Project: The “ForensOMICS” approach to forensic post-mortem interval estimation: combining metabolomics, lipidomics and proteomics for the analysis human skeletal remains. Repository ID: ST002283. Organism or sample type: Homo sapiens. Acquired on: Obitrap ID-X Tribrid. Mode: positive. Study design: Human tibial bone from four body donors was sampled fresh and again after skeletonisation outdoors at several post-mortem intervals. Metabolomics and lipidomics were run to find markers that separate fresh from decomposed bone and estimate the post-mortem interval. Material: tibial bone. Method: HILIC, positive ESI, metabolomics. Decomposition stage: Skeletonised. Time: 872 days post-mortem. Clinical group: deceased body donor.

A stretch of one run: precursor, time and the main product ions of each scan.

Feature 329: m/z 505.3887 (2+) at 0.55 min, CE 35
strong (>30%): 133.0853 173.4555 173.4650
medium (5-30%): 144.4659 183.1251 199.1241 199.1777 359.9442 566.0754 967.5984

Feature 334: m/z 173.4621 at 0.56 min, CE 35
strong (>30%): 173.4594
medium (5-30%): 76.4810 95.3716 98.6290 147.7809 148.6629 154.9007 162.0273

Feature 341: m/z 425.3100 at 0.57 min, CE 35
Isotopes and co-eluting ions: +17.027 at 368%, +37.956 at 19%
strong (>30%): 114.0274 119.0767 254.7136 414.0333

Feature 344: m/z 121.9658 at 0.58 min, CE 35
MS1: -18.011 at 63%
strong (>30%): 80.0490 93.0569

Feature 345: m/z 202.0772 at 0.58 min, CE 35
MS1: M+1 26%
strong (>30%): 202.0770
medium (5-30%): 173.4545 173.4626
weak (<5%): 53.6767 64.8967 66.4779 76.5865 144.4426 173.4698 178.1007

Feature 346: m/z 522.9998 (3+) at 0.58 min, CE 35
strong (>30%): 133.0854 173.4552 173.4648 177.1118
medium (5-30%): 163.4227 202.2633 221.1371 549.6739 804.8550 1488.7145

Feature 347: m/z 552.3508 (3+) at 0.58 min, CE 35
strong (>30%): 173.4558 173.4649 177.1112 221.1376 535.4554 625.4563 865.3889
medium (5-30%): 424.3242 548.5186 1285.4359

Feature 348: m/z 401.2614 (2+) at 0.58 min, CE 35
strong (>30%): 133.0851 147.3444 147.3532 147.3640 173.4578 173.4651 223.1971 371.8449 500.5877 679.2048

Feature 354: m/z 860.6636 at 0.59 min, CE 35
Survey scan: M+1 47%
strong (>30%): 123.0797 145.0997 158.8256 162.1343 176.0146 218.1167 264.8769 269.9082 329.2065 794.6647

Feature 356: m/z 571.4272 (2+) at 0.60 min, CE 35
strong (>30%): 133.0852 173.4570 177.1113 221.1374
medium (5-30%): 173.4661 431.5079 552.9511 559.8721 768.4617 1098.7953

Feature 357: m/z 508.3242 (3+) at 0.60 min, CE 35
strong (>30%): 133.0852 173.4571 491.4294
medium (5-30%): 171.7061 173.4663 177.1113 221.1377 855.6723 873.2892 1501.9340

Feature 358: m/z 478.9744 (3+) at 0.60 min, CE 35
strong (>30%): 173.4613
medium (5-30%): 133.0852 169.0921 177.1112 214.0796 310.1425 359.1917 416.6439 512.2772 567.5304

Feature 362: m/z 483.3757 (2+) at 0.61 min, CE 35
strong (>30%): 133.0853 173.4572 173.4658
medium (5-30%): 199.1242 283.1752 286.2555 291.9987 362.9139 466.8493 642.2372

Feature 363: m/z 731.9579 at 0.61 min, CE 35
strong (>30%): 87.0441 89.0598 133.0862
medium (5-30%): 90.8592 199.1263 270.3109 416.4182 451.4027 467.3134 630.9074

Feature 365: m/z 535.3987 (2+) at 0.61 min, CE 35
strong (>30%): 133.0853 147.3551 147.3643 147.3740 173.4587 177.1113 406.7509 597.8701 798.9400 932.1495

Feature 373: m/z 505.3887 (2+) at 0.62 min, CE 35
strong (>30%): 133.0852 173.4572
medium (5-30%): 173.4667 177.1113 221.1375 229.3363 362.2214 452.9123 547.3300 687.5118

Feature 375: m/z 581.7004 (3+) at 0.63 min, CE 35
strong (>30%): 173.4588 282.2779 537.5334
medium (5-30%): 177.1110 281.2936 299.3042 310.5762 716.8295 943.2822 1434.7264

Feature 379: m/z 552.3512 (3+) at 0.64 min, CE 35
strong (>30%): 173.4565 173.4676 177.1113 535.4552
medium (5-30%): 221.1374 289.2048 441.3430 451.7383 1348.8386 1536.8795

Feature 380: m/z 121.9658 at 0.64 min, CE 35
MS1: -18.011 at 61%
strong (>30%): 63.3337 69.5703 69.9507 76.6091 79.5680 79.7270 80.2977 97.1622

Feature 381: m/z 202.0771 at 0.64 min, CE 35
strong (>30%): 202.0768
medium (5-30%): 173.4592
weak (<5%): 53.1721 62.1913 65.4571 77.8075 86.5627 113.0268

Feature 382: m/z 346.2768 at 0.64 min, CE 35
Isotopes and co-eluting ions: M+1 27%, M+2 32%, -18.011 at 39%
strong (>30%): 75.0256 93.0361 304.2291
medium (5-30%): 98.1204 117.0723 139.8477 181.1485 228.2791

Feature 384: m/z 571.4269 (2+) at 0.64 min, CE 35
strong (>30%): 133.0852 173.4627
medium (5-30%): 155.0987 173.4537 177.1112 286.8488 317.6445 346.5652 581.1245 695.7833

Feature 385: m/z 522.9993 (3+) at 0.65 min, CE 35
strong (>30%): 133.0852 173.4564 173.4657 177.1115 221.1371
medium (5-30%): 224.9475 353.2191 553.5137 723.5269 811.3016

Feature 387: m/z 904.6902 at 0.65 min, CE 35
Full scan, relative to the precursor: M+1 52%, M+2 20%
strong (>30%): 133.0854 162.1866 166.9481 172.8424 313.3006 818.6687

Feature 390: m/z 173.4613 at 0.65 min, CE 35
strong (>30%): 59.9579 66.0861 109.1005 169.1135

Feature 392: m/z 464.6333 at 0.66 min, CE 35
strong (>30%): 89.0592 102.1129 133.0851 222.7647 408.3999 447.4027

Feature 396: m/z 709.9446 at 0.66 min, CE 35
strong (>30%): 89.0598 133.0863 496.2727 608.3981 664.4601
medium (5-30%): 87.0442 177.1120 327.0797 383.1452 552.3335

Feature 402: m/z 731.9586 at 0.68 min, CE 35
strong (>30%): 89.0599 133.0862 177.1123
medium (5-30%): 87.0441 221.1407 420.3568 471.9261 534.0355 541.4592 650.5149

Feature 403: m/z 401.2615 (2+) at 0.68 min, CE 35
strong (>30%): 89.0592 173.4617
medium (5-30%): 133.0853 175.0224 252.6706 345.7376 347.4360 382.3943 468.3741 504.5658

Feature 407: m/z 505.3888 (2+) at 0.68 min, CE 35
strong (>30%): 133.0853 173.4586
medium (5-30%): 177.1115 199.1240 221.1372 329.0366 329.3517 362.2210 503.3038 926.9297

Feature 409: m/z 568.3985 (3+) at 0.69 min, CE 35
strong (>30%): 147.3387 147.3473 147.3557 147.3648 147.3723 177.1115 295.7711 551.4492 1178.7013 1593.9293

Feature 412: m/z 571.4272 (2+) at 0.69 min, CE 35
strong (>30%): 133.0852 173.4625 177.1111
medium (5-30%): 173.4522 221.1374 395.5327 428.7620 500.7253 553.8768 563.4184

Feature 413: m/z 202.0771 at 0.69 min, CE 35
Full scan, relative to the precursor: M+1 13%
strong (>30%): 202.0769
weak (<5%): 80.8862 110.1517 181.1831

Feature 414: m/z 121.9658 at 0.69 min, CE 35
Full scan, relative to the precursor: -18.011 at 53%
strong (>30%): 80.0490 93.0569 94.0646

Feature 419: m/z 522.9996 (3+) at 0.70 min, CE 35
strong (>30%): 133.0852 173.4574
medium (5-30%): 173.4665 177.1112 199.1245 221.1377 357.7299 443.2842 670.8237 863.0235

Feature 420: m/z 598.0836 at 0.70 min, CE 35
strong (>30%): 89.0592 133.0852 527.0724
medium (5-30%): 79.0878 153.0365 289.8080 514.8923

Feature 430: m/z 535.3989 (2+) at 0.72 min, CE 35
strong (>30%): 173.4621
medium (5-30%): 133.0851 176.1468 177.1111 221.1377 294.3037 411.0726 631.6501 761.8936 943.5474

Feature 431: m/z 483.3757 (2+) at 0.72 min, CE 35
strong (>30%): 133.0853 173.4637 177.1108 195.5548 283.1760 340.2085 655.9097 722.3741
medium (5-30%): 151.1196 299.7727

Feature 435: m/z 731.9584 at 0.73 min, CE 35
strong (>30%): 89.0599 133.0864
medium (5-30%): 87.0440 177.1126 222.2126 338.2383 354.9256 621.1035 698.7803

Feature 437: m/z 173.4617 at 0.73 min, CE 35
strong (>30%): 57.0360 104.9377 108.1433 134.9126 163.1370 168.0996

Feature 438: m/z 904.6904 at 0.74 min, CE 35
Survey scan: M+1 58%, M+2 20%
strong (>30%): 112.8412 114.1172 133.0853 162.1978 171.0869 313.7147 474.7710 638.4664 653.4631

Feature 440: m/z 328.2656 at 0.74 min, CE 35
strong (>30%): 75.0257 89.0593 93.0361 98.9836 117.0726
medium (5-30%): 116.0518 155.8362 222.1173 283.1740 304.2288

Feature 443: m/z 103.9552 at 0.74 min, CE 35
strong (>30%): 58.0648 87.0629 101.9363

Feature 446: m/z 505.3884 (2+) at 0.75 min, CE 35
strong (>30%): 133.0852 173.4558 173.4654 177.1110 221.1368
medium (5-30%): 199.1246 312.8344 362.2209 521.8626 591.3550

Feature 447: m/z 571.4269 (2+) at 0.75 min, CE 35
strong (>30%): 133.0851 173.4608
medium (5-30%): 129.6124 158.4122 177.1113 245.6950 337.0925 356.5906 588.8018 1123.1661

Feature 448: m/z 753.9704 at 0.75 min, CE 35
strong (>30%): 87.0436 89.0593 133.0849 234.1149 579.3686 608.3271 661.9564
medium (5-30%): 114.9838

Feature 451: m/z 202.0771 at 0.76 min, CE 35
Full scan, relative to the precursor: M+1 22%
strong (>30%): 202.0768
medium (5-30%): 173.4587
weak (<5%): 56.4176 56.7910 60.4789 77.4806 84.4243 139.3684 155.3357 158.1284

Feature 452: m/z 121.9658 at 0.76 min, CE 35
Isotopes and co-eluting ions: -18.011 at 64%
strong (>30%): 77.0653 93.0568

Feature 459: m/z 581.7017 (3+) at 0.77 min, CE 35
strong (>30%): 173.4626 282.2782 537.5332
medium (5-30%): 177.1113 199.1251 299.3052 482.7373 605.5570 1105.5714 1544.9694

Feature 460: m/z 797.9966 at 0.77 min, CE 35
strong (>30%): 87.0436 89.0593 133.0853 161.8027 260.8323 348.0396 431.4439 443.7882 467.8620 499.0629

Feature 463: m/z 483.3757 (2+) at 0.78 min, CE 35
strong (>30%): 133.0852 173.4614
medium (5-30%): 162.4671 165.8620 173.4509 311.0536 342.9238 446.2010 516.2343 619.8538

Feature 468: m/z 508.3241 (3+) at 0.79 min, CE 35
strong (>30%): 133.0852 173.4556 173.4652 491.4289
medium (5-30%): 177.1111 221.1367 239.1470 242.2598 431.0286 828.5120

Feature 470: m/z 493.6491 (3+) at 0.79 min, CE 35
strong (>30%): 173.4587
medium (5-30%): 133.0850 177.1112 221.1371 232.3212 446.4104 471.7946 488.8155 640.0536 857.1854

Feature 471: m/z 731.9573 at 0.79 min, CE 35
strong (>30%): 89.0598 133.0862
medium (5-30%): 87.0441 96.8852 133.0812 177.1124 308.3564 413.1400 512.2769 523.6663

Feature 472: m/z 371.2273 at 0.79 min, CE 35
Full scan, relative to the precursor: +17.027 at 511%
strong (>30%): 67.4579 89.0591 90.8008 110.0499 147.3504 147.3582 147.3691 173.4631 228.1295 239.4708

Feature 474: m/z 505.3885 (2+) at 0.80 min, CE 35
strong (>30%): 133.0851 173.4592 177.1112 362.2212
medium (5-30%): 199.1243 370.7323 413.7757 503.3098 608.3817 635.3785

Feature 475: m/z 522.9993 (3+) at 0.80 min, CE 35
strong (>30%): 133.0851 173.4565 173.4659
medium (5-30%): 177.1113 190.8315 221.1375 342.2323 398.0058 446.7738 969.9733

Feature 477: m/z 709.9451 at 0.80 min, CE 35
strong (>30%): 87.0441 89.0598 133.0862 495.2676 496.2722 552.3347 664.4606
medium (5-30%): 383.1424 551.3282 608.3952

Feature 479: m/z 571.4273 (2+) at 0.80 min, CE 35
strong (>30%): 133.0852 177.1111
medium (5-30%): 131.0698 173.4554 173.4642 221.1385 307.1475 751.8789 930.7177 943.1854

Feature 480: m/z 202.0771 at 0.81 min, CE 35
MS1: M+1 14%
strong (>30%): 202.0769
medium (5-30%): 173.4512 173.4574 173.4648 173.4709
weak (<5%): 84.6474 114.8429 132.6730 172.8861 183.7667

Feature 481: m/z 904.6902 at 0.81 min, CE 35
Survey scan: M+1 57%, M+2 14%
strong (>30%): 127.0418 133.0852 154.8876 350.2208 372.3752

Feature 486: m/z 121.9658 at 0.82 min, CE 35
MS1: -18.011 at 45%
strong (>30%): 55.9257 80.0490 99.9854

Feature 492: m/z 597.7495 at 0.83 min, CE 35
strong (>30%): 87.0438 89.0592 133.0854 177.1113 213.9150 233.1875 274.8130 392.0415

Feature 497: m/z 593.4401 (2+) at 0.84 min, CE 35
strong (>30%): 173.4587
medium (5-30%): 118.1663 133.0850 142.8502 148.9388 209.5532 265.6279 325.0972 419.5269 924.6895

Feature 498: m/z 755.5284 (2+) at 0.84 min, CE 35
strong (>30%): 133.0849 133.7603 161.6650 173.4617 177.1117 237.7771 274.7187 459.6532 566.9256 918.0673

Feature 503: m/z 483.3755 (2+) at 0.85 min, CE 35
strong (>30%): 133.0853 173.4633 177.1113 283.1733 284.1772 340.2082 590.1710 651.7532
medium (5-30%): 124.5008 212.0248

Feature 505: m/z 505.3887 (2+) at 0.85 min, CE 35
strong (>30%): 133.0852 147.3302 147.3388 147.3482 147.3579 173.4587 362.7232 425.8476 608.2301 882.2837

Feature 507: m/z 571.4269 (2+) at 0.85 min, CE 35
strong (>30%): 133.0852 173.4630 177.1112
medium (5-30%): 173.4538 221.1375 631.6144 631.6721 816.6274 933.2506 1001.9070

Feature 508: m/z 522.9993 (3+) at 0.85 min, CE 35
strong (>30%): 133.0851 173.4576
medium (5-30%): 173.4666 177.1115 423.5928 700.9294 1002.1501 1126.1832 1373.9441 1419.4507

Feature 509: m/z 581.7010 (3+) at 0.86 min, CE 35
strong (>30%): 173.4547 173.4641 282.2778 537.5336
medium (5-30%): 177.1115 228.5332 281.2939 365.3055 544.2247 1475.1711

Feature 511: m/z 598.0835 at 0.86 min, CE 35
strong (>30%): 89.0593 93.0321 133.0855 262.0268 438.7617 451.3307 525.4451 563.9454
medium (5-30%): 146.9433 577.9255

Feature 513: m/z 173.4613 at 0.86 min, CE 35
strong (>30%): 173.4643
medium (5-30%): 51.0036 98.3316 98.3929 103.8821

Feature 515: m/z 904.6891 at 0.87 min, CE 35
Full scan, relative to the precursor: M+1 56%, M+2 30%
strong (>30%): 99.1160 101.1121 110.8984 133.0848 159.0475 177.1112 188.9557 230.9894 645.2994 676.9086

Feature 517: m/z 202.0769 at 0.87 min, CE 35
strong (>30%): 202.0768
weak (<5%): 78.0945 116.9989 155.1255

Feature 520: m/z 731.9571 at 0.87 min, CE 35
strong (>30%): 89.0598 133.0860
medium (5-30%): 87.0440 92.9608 177.1124 212.9226 374.1089 411.0093 457.5030 706.4247

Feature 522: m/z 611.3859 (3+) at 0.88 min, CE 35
strong (>30%): 173.4571
medium (5-30%): 173.4666 176.4901 415.8609 432.0508 566.5653 657.5236 857.2617

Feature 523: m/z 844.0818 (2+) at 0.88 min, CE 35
strong (>30%): 147.3364 147.3541 147.3629 147.3715 154.6574 173.4582 182.8472 259.1399 274.3641 565.7587

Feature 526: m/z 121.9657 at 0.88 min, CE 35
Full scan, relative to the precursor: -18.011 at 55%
strong (>30%): 80.0490 92.1045 92.9045 94.0647 97.9614

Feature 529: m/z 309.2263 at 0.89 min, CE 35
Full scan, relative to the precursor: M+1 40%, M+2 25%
strong (>30%): 59.0488
medium (5-30%): 71.0394 84.1140 85.9462 93.9399 110.9592 158.8388 166.9458 302.9630

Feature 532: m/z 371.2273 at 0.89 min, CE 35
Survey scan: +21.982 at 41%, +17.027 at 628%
strong (>30%): 173.4580
medium (5-30%): 73.8964 77.1427 89.0593 103.4497 110.4685 111.7040 166.3465 188.2935 299.6797

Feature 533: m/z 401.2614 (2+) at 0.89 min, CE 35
strong (>30%): 89.0592 118.9804 129.7001 133.0847 173.4574 212.2705 233.8135 246.0757 315.9824 332.0955

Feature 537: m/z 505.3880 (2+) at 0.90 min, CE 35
strong (>30%): 133.0851 173.4572 177.1113 221.1369
medium (5-30%): 173.4662 199.1244 276.6096 343.6702 362.2212 362.7221

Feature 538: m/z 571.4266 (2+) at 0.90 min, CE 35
strong (>30%): 133.0853 173.4583 177.1116
medium (5-30%): 199.1243 221.1381 258.9461 476.5641 542.0589 791.5951 981.7542

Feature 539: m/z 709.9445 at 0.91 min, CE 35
strong (>30%): 89.0598 133.0862 496.2726 664.4610
medium (5-30%): 87.0441 177.1124 440.2079 495.2677 552.3329 608.3975

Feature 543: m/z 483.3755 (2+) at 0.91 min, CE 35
strong (>30%): 133.0852 173.4587
medium (5-30%): 165.5722 177.1116 300.7220 355.7344 549.3677 631.4260 844.0351 883.4906

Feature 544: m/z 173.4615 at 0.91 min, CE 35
strong (>30%): 173.4594
medium (5-30%): 51.5870 52.8633 59.9909 68.5838 68.8988 74.1029 75.5208 91.4911 113.6167

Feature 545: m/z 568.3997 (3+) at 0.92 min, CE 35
strong (>30%): 173.4625 177.1115 221.1373 338.0414 403.5733 551.4490 772.2944 1024.2904
medium (5-30%): 345.7117 566.4385

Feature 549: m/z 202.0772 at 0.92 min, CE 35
strong (>30%): 202.0769
medium (5-30%): 173.4587
weak (<5%): 57.7044 80.4584 86.2585 95.2061 118.5308 132.0128 183.8662 197.5487

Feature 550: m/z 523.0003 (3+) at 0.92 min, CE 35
strong (>30%): 133.0853 173.4618 177.1116
medium (5-30%): 331.5149 364.6300 489.1593 505.4969 943.9493 1039.1805 1369.6338

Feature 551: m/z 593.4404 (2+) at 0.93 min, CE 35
strong (>30%): 133.0853 173.4604 177.1122 181.9762 263.5481 270.3784 294.1307 434.0305 456.8376 881.0692

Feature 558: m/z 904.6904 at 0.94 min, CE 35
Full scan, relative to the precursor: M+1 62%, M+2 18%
strong (>30%): 97.0684 99.9452 120.8646 121.0804 143.9243 201.1189 203.9964 206.9050 210.1519 808.9466

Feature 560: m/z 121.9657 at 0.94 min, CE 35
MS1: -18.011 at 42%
strong (>30%): 64.0740 94.0647

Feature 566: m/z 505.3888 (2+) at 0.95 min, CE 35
strong (>30%): 133.0852 173.4579 362.2209
medium (5-30%): 177.1113 221.1373 243.1515 547.3274 572.7853 591.3563 920.8774

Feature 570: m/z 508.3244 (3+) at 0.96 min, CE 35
strong (>30%): 133.0853 147.3398 147.3482 147.3571 147.3658 173.4590 177.1115 491.4288 999.8453 1317.8834

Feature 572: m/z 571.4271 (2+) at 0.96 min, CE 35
strong (>30%): 133.0852 173.4580 177.1113
medium (5-30%): 134.0885 221.1376 268.0365 428.7619 502.0585 591.3594 802.5964

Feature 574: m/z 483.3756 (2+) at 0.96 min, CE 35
strong (>30%): 133.0853 173.4604
medium (5-30%): 177.1116 177.7242 202.2027 241.9042 279.4406 376.7618 856.2568 960.0875

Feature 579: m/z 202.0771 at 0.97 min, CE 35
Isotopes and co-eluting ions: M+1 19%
strong (>30%): 202.0769
weak (<5%): 74.9632 158.1821 176.1353

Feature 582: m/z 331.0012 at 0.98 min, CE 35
strong (>30%): 98.9837
medium (5-30%): 59.0273 64.0945 64.0964 90.1017 112.9336 112.9379 148.8721 175.1284 204.8521

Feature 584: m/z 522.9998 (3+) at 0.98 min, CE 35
strong (>30%): 133.0852 173.4559 173.4650 177.1115 221.1376 357.4901 574.3472 586.6450 1404.6409 1567.4653

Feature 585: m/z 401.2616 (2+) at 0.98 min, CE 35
strong (>30%): 89.0592 173.4536 173.4641
medium (5-30%): 209.0994 220.5560 244.7361 349.5134 494.3351 652.0597 727.4169
